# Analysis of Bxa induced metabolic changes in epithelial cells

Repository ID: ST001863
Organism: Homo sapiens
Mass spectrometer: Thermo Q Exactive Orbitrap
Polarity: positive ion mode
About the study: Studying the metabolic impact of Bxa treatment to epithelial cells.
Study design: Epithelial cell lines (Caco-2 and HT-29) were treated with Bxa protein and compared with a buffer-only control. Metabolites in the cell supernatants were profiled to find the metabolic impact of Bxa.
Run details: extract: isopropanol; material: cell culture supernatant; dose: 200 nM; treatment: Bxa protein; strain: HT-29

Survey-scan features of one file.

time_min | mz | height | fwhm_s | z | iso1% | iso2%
8.77 | 338.971 | 9.2e4 | 4 | - | - | -
8.77 | 323.091 | 5.4e4 | 9 | - | - | -
8.77 | 410.924 | 3.5e4 | 4 | - | - | -
8.77 | 239.016 | 3.3e4 | 9 | 1 | 24 | 38
8.77 | 382.941 | 2.6e4 | 7 | - | - | -
8.77 | 124.041 | 2.1e4 | 7 | - | - | -
8.77 | 411.925 | 1.9e4 | 4 | - | - | -
8.77 | 218.984 | 1.9e4 | 5 | - | - | -
8.78 | 100.024 | 1.1e5 | 8 | 1 | 12 | 14
8.78 | 169.046 | 8.0e4 | 8 | - | - | -
8.78 | 364.931 | 6.4e4 | 6 | 1 | 40 | -
8.78 | 314.954 | 5.6e4 | 5 | - | - | -
8.78 | 384.926 | 2.6e4 | 4 | 1 | 37 | 36
8.78 | 340.968 | 2.5e4 | 4 | - | - | -
8.78 | 216.000 | 1.9e4 | 9 | 1 | 26 | 29
8.78 | 268.014 | 1.8e4 | 7 | 1 | 23 | -
8.78 | 496.909 | 1.8e4 | 4 | - | - | -
8.79 | 166.053 | 6.4e4 | 8 | 1 | 7 | -
8.82 | 318.938 | 3.7e4 | 11 | - | - | -
8.82 | 112.006 | 1.9e5 | 3 | 1 | 3 | -
8.83 | 132.102 | 1.6e5 | 3 | - | - | -
8.83 | 330.301 | 3.1e4 | 33 | - | - | -
8.83 | 526.432 | 2.5e4 | 35 | - | - | -
8.84 | 570.458 | 1.9e4 | 45 | - | - | -
8.84 | 148.133 | 2.7e4 | 4 | - | - | -
8.84 | 248.149 | 2.4e4 | 4 | - | - | -
8.85 | 130.050 | 7.3e4 | 6 | 1 | 5 | -
8.85 | 100.112 | 2.1e4 | 33 | - | - | -
8.86 | 410.121 | 1.7e5 | 5 | 1 | 21 | -
8.86 | 162.116 | 2.3e4 | 3 | - | - | -
8.87 | 112.006 | 1.1e5 | 4 | - | - | -
8.87 | 162.108 | 2.1e4 | 4 | - | - | -
8.90 | 163.109 | 2.0e4 | 6 | - | - | -
8.91 | 353.947 | 1.9e4 | 7 | 1 | 32 | 32
8.92 | 334.915 | 2.5e4 | 10 | - | - | -
8.92 | 380.908 | 2.2e4 | 6 | 1 | 24 | 22
8.93 | 240.967 | 3.1e4 | 10 | - | - | -
8.93 | 198.940 | 2.0e4 | 8 | - | - | -
8.93 | 162.109 | 3.6e4 | 5 | - | - | -
8.94 | 104.107 | 9.6e4 | 8 | - | - | -
